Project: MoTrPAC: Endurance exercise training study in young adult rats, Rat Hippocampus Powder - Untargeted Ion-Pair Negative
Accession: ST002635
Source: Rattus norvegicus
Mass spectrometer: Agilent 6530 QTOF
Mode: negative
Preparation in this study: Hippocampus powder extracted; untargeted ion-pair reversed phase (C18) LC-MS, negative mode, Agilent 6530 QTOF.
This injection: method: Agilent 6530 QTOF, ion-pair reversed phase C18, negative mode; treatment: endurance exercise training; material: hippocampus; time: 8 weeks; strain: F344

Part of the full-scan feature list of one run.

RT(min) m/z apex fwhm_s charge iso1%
13.12 883.053 1.1e3 18 - -
13.14 707.033 2.2e3 8 1 41
13.14 595.028 1.4e3 20 - -
13.14 513.993 1.4e3 39 - -
13.15 731.041 2.0e3 18 - -
13.15 669.030 1.9e3 19 - -
13.15 761.031 1.7e3 4 - -
13.15 525.027 1.5e3 13 - -
13.15 927.048 1.4e3 12 - -
13.15 547.019 1.3e3 11 - -
13.15 911.030 1.3e3 16 - -
13.15 728.035 1.2e3 21 - -
13.15 519.022 1.1e3 24 - -
13.17 378.153 4.1e3 5 - -
13.17 375.179 3.4e3 6 - -
13.17 551.029 2.2e3 69 1 34
13.17 773.047 2.1e3 9 - -
13.17 815.055 2.0e3 11 - -
13.17 743.037 1.9e3 6 - -
13.17 457.182 1.7e3 5 - -
13.17 460.156 1.6e3 4 - -
13.17 833.040 1.4e3 17 - -
13.17 463.130 1.4e3 5 - -
13.17 555.026 1.3e3 26 - -
13.19 1041.042 5.2e3 4 - -
13.19 659.032 2.0e3 20 - -
13.19 747.047 2.0e3 13 - -
13.19 683.034 1.8e3 4 - -
13.19 865.055 1.7e3 22 - -
13.19 554.009 1.6e3 49 - -
13.19 585.024 1.5e3 15 - -
13.20 709.036 2.3e3 25 - -
13.20 919.034 1.9e3 13 - -
13.20 875.043 1.3e3 9 - -
13.20 897.043 1.2e3 15 - -
13.22 641.041 1.9e3 15 1 53
13.22 565.033 1.5e3 20 - -
13.22 660.038 1.4e3 22 - -
13.22 760.048 1.4e3 9 - -
13.22 899.042 1.3e3 24 - -
13.22 612.028 1.2e3 22 - -
13.22 650.029 1.2e3 15 - -
13.24 715.043 2.6e3 15 - -
13.24 627.038 2.0e3 20 - -
13.24 667.039 1.8e3 18 - -
13.24 635.033 1.6e3 5 - -
13.24 569.024 1.6e3 16 - -
13.24 573.017 1.4e3 7 - -
13.24 549.026 1.4e3 14 - -
13.24 820.052 1.2e3 16 - -
13.24 804.055 1.2e3 13 - -
13.25 671.040 2.0e3 21 - -
13.25 761.044 1.9e3 5 - -
13.25 791.037 1.9e3 14 - -
13.25 579.032 1.8e3 15 - -
13.25 627.029 1.7e3 14 - -
13.25 537.023 1.7e3 17 - -
13.25 511.019 1.7e3 38 - -
13.25 581.030 1.6e3 23 - -
13.25 849.042 1.5e3 12 - -
13.25 628.041 1.5e3 18 - -
13.25 668.034 1.4e3 7 - -
13.25 664.039 1.3e3 9 - -
13.25 782.045 1.2e3 18 - -
13.25 842.044 1.2e3 9 - -
13.25 495.027 1.2e3 13 - -
13.25 509.022 1.1e3 16 - -
13.27 835.044 2.7e3 27 - -
13.27 629.023 2.4e3 14 - -
13.27 723.047 2.3e3 9 - -
13.27 879.051 1.7e3 20 - -
13.27 561.026 1.6e3 19 - -
13.27 674.039 1.2e3 14 - -
13.29 615.036 2.4e3 24 - -
13.29 661.037 2.4e3 23 - -
13.29 653.037 2.4e3 33 - -
13.29 839.038 2.3e3 15 - -
13.29 597.035 1.8e3 30 - -
13.29 895.057 1.7e3 4 - -
13.29 579.021 1.7e3 36 - -
13.29 640.039 1.6e3 14 - -
13.29 949.050 1.5e3 16 - -
13.29 571.035 1.5e3 11 - -
13.29 634.034 1.2e3 21 - -
13.29 963.052 1.1e3 23 - -
13.29 971.046 1.1e3 8 - -
13.30 681.034 2.3e3 22 - -
13.30 831.056 2.1e3 11 1 55
13.30 875.058 1.9e3 15 - -
13.30 626.033 1.5e3 15 - -
13.30 766.061 1.4e3 11 - -
13.30 808.047 1.4e3 12 - -
13.30 646.036 1.3e3 21 - -
13.30 850.052 1.3e3 13 - -
13.30 696.045 1.3e3 6 - -
13.30 931.062 1.3e3 11 - -
13.30 786.058 1.2e3 6 - -
13.32 705.039 2.5e3 22 - -
13.32 629.033 2.4e3 40 - -
13.32 611.032 2.2e3 19 - -
